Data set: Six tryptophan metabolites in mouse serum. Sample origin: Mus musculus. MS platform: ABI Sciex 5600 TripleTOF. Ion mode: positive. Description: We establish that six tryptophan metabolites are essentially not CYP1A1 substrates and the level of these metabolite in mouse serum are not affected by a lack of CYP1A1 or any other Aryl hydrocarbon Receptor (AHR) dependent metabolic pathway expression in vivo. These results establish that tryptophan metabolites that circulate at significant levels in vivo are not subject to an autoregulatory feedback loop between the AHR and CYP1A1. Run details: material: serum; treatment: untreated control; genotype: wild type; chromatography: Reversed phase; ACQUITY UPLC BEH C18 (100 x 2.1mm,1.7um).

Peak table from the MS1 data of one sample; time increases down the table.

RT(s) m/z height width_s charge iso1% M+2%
492 951.570 1.6e2 29 - - -
492 209.117 1.4e2 24 - - -
494 445.116 8.0e2 7 - - -
494 223.095 3.6e2 19 - - -
494 165.090 3.0e2 12 - - -
497 171.992 1.8e2 31 - - -
497 315.139 1.8e2 26 - - -
499 236.168 8.1e2 12 - - -
499 195.100 5.8e2 10 - - -
499 233.080 3.7e2 10 - - -
499 227.129 3.3e2 7 - - -
499 293.137 2.9e2 14 - - -
499 155.107 2.8e2 10 - - -
499 393.299 2.6e2 36 - - -
499 313.907 2.4e2 21 - - -
499 271.118 2.3e2 12 - - -
499 523.311 2.1e2 10 - - -
499 285.280 2.1e2 19 - - -
499 390.253 1.9e2 24 - - -
499 239.129 1.9e2 21 - - -
499 405.245 1.7e2 10 - - -
499 151.111 1.4e2 12 - - -
499 183.063 1.4e2 10 - - -
499 79.021 1.3e2 59 - - -
501 55.008 3.0e2 304 - - -
504 283.154 8.9e2 12 - - -
504 374.224 1.6e2 67 - - -
506 259.097 1.7e3 10 - - -
506 202.217 9.9e2 7 - - -
506 71.929 2.3e2 475 - - -
506 177.091 2.1e2 10 - - -
509 281.138 2.2e2 12 - - -
509 142.965 1.8e2 71 - - -
509 410.280 1.8e2 12 - - -
509 892.542 1.4e2 31 - - -
509 360.206 1.0e2 12 - - -
509 125.964 8.5e1 29 - - -
509 131.968 8.1e1 19 - - -
511 122.964 7.0e2 128 - - -
511 467.322 4.7e2 10 - - -
